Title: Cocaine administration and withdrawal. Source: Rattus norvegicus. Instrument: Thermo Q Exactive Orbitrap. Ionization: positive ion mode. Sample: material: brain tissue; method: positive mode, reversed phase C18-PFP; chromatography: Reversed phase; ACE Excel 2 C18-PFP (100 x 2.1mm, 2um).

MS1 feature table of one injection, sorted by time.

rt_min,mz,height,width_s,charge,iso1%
0.72,124.9,9.3e5,6,-,-
0.72,153.0,8.3e5,2,-,-
0.72,360.0,8.0e5,4,1,17
0.72,684.2,3.1e5,2,-,-
0.72,175.2,2.1e5,3,-,-
0.72,666.8,1.9e5,2,1,26
0.72,185.0,2.9e6,2,1,8
0.72,104.2,1.7e6,1,1,6
0.72,701.7,5.5e5,2,1,34
0.73,203.2,1.8e6,2,1,12
0.74,207.7,7.3e5,2,1,10
0.74,457.9,5.6e5,2,1,16
0.74,176.0,2.5e5,3,-,-
0.74,116.1,3.4e7,2,1,6
0.74,230.9,2.7e6,2,1,11
0.74,336.9,1.7e5,2,1,20
0.77,124.3,2.3e5,6,-,-
0.78,198.1,2.2e5,4,1,18
0.78,272.0,1.6e6,2,1,12
0.79,508.8,8.0e5,2,1,19
0.80,758.7,4.1e5,3,1,26
0.81,175.2,2.6e6,3,1,8
0.82,522.0,1.3e6,3,1,21
0.82,486.7,3.8e5,3,1,17
0.82,203.1,1.8e5,2,-,-
0.82,504.7,4.2e5,3,1,16
0.85,255.1,2.8e6,2,1,14
0.87,150.1,1.3e6,2,1,12
0.89,683.9,1.1e6,2,1,26
0.89,666.8,9.5e5,2,1,23
0.90,278.1,9.2e5,2,1,13
0.91,160.2,4.3e5,2,1,13
0.92,136.1,2.1e5,2,1,17
0.93,434.0,2.1e5,3,1,22
0.94,666.8,6.2e5,2,1,25
0.94,210.1,2.2e5,2,1,14
0.94,685.0,1.7e5,2,-,-
0.95,784.0,1.5e6,2,1,36
0.96,178.0,1.8e5,3,-,-
0.96,118.1,3.1e7,2,1,5
0.96,234.9,1.2e6,2,1,13
0.96,234.1,2.8e5,2,-,-
0.98,486.9,2.1e5,2,1,27
0.98,146.1,1.1e6,2,1,10
0.98,244.0,6.3e5,2,1,12
1.02,845.3,2.3e5,2,-,-
1.02,130.2,2.2e5,2,-,-
1.03,189.2,3.1e5,2,1,12
1.04,828.2,2.9e5,3,-,-
1.05,828.9,1.4e6,4,1,31
1.05,845.9,1.4e6,4,1,28
1.06,256.1,1.8e5,2,1,14
1.08,170.1,7.8e6,2,1,8
1.08,998.1,5.4e5,2,1,42
1.08,204.2,3.0e5,2,-,-
1.08,130.2,3.8e5,2,1,14
1.09,169.1,1.3e6,2,-,-
1.09,176.0,3.5e5,2,-,-
1.09,504.6,3.4e5,2,-,-
1.10,336.8,6.4e5,2,1,13
1.10,672.2,2.2e5,2,-,-
1.10,124.1,1.2e6,2,-,-
1.11,153.1,2.4e7,1,1,6
1.11,304.7,1.9e5,1,1,12
1.12,198.1,4.1e6,2,1,10
1.12,150.1,3.3e6,2,1,8
1.12,102.2,3.1e5,2,-,-
1.12,533.5,2.2e5,1,1,22
1.12,349.8,1.9e5,1,1,20
1.13,990.9,4.9e5,5,1,40
1.14,280.1,4.8e6,2,1,11
1.14,149.1,2.1e5,2,-,-
1.14,137.1,7.8e5,2,1,9
1.14,114.2,6.1e5,2,1,10
1.14,230.2,1.7e5,2,1,14
1.16,93.1,1.1e6,3,1,4
1.21,282.2,2.7e5,2,1,14
1.21,166.1,3.0e5,2,-,-
1.22,658.1,3.4e5,4,-,-
1.22,739.0,3.1e5,3,1,59
1.22,675.3,2.3e5,2,-,-
1.23,747.6,3.4e5,3,1,41
1.23,738.9,2.4e5,5,1,75
1.24,828.5,3.6e5,3,-,-
1.24,829.4,3.5e5,3,-,-
1.24,316.2,3.3e5,2,-,-
1.24,756.2,2.9e5,3,-,-
1.24,829.0,8.1e5,4,-,-
1.24,819.8,4.0e5,3,1,69
1.24,837.3,4.0e5,2,1,23
1.25,901.2,4.9e5,2,1,23
1.25,820.2,4.6e5,3,1,18
1.25,909.6,3.2e5,2,1,84
1.25,918.2,3.0e5,2,1,25
1.25,990.8,2.1e5,2,1,30
1.26,202.2,2.7e5,2,1,14
1.26,901.7,2.4e5,5,-,-
1.26,982.7,2.0e5,2,1,20
1.26,981.9,1.8e5,3,-,-
1.27,130.1,5.9e5,3,1,10
